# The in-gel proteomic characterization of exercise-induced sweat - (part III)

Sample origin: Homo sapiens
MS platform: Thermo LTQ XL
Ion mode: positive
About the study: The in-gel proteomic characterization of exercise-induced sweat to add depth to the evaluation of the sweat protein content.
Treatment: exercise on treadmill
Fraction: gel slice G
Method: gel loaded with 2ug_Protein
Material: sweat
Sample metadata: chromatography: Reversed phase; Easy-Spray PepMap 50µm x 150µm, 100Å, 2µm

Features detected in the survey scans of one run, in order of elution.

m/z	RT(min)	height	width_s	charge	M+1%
1095.871	11.42	3.5e4	101	-	-
958.913	11.42	3.4e4	254	-	-
1349.799	11.42	3.3e4	200	-	-
1770.776	11.42	3.0e4	85	-	-
1682.704	11.42	3.0e4	101	-	-
1548.727	11.42	2.7e4	131	-	-
1659.744	11.42	2.5e4	93	-	-
1523.766	11.42	2.5e4	170	-	-
1404.837	11.42	2.2e4	70	-	-
1429.778	11.42	2.2e4	116	-	-
1364.840	11.42	2.2e4	146	-	-
1909.708	11.42	2.1e4	101	-	-
561.911	11.42	1.9e4	131	-	-
1677.750	11.42	1.9e4	139	-	-
1780.680	11.42	1.8e4	77	-	-
1560.796	11.42	1.8e4	78	-	-
952.793	11.42	1.8e4	146	-	-
1126.767	11.42	1.7e4	93	-	-
813.860	11.42	1.5e4	299	-	-
871.850	11.42	1.3e4	269	-	-
1335.760	11.54	4.1e4	116	1	75
1240.773	11.54	3.4e4	146	-	-
1733.738	11.54	3.3e4	93	-	-
1077.858	11.54	3.0e4	169	-	-
1778.687	11.54	2.8e4	116	-	-
1293.803	11.54	2.5e4	123	-	-
842.867	11.54	2.5e4	344	-	-
1750.769	11.54	2.4e4	86	-	-
1470.736	11.54	2.4e4	230	-	-
1391.779	11.54	2.3e4	170	-	-
1290.842	11.54	2.2e4	124	-	-
614.882	11.54	1.9e4	355	-	-
1414.744	11.54	1.8e4	108	-	-
1547.734	11.54	1.7e4	54	-	-
962.883	11.54	1.6e4	170	-	-
1790.762	11.54	1.6e4	93	-	-
1813.729	11.54	1.6e4	85	-	-
1907.714	11.54	1.5e4	139	-	-
1732.772	11.54	1.5e4	77	-	-
1120.835	11.54	1.5e4	124	-	-
1679.748	11.54	1.5e4	54	-	-
1542.785	11.54	1.5e4	123	1	139
1270.839	11.54	1.4e4	62	-	-
738.868	11.54	1.2e4	208	-	-
1773.729	11.67	3.9e4	116	1	48
1505.773	11.67	3.7e4	215	-	-
1217.802	11.67	3.7e4	139	-	-
1116.790	11.67	3.4e4	92	-	-
1611.832	11.67	3.0e4	101	-	-
1621.749	11.67	2.3e4	92	-	-
997.844	11.67	2.1e4	116	-	-
1661.735	11.67	2.0e4	70	-	-
563.900	11.67	2.0e4	284	-	-
1028.803	11.67	1.9e4	292	-	-
1656.782	11.67	1.9e4	131	-	-
1754.746	11.67	1.8e4	85	-	-
1502.797	11.67	1.8e4	100	-	-
1144.790	11.67	1.8e4	92	-	-
874.843	11.67	1.8e4	184	-	-
1565.756	11.67	1.8e4	77	-	-
884.837	11.67	1.7e4	193	-	-
1407.793	11.67	1.6e4	116	-	-
1260.761	11.67	1.5e4	131	-	-
1239.825	11.67	1.5e4	93	-	-
999.839	11.67	1.1e4	77	-	-
1795.711	11.67	1.1e4	93	-	-
794.852	11.80	4.1e4	352	-	-
967.835	11.80	3.8e4	200	-	-
1219.788	11.80	3.6e4	54	-	-
1735.739	11.80	3.6e4	78	-	-
963.869	11.80	3.4e4	162	-	-
1200.783	11.80	3.4e4	169	-	-
1089.933	11.80	3.3e4	154	-	-
1510.727	11.80	3.2e4	92	-	-
1644.708	11.80	3.1e4	124	-	-
687.976	11.80	3.1e4	131	-	-
849.876	11.80	3.0e4	169	-	-
1886.743	11.80	2.8e4	54	-	-
1214.826	11.80	2.7e4	116	-	-
1071.922	11.80	2.5e4	101	-	-
1355.762	11.80	2.3e4	99	-	-
1098.780	11.80	2.3e4	92	-	-
1525.763	11.80	2.2e4	116	-	-
1353.809	11.80	2.1e4	208	-	-
1046.795	11.80	2.1e4	176	-	-
1192.860	11.80	1.9e4	124	-	-
1478.834	11.80	1.9e4	109	-	-
1643.717	11.80	1.8e4	193	-	-
1623.746	11.80	1.8e4	161	-	-
1619.763	11.80	1.8e4	101	-	-
1356.746	11.80	1.8e4	130	-	-
1561.761	11.80	1.7e4	61	-	-
1087.791	11.80	1.7e4	140	-	-
1242.752	11.80	1.7e4	122	-	-
1115.810	11.80	1.6e4	92	-	-
1277.784	11.80	1.6e4	46	-	-
519.136	11.80	1.5e4	182	-	-
1085.810	11.80	1.5e4	161	-	-
1111.836	11.80	1.3e4	69	-	-
1792.752	11.80	1.2e4	62	-	-
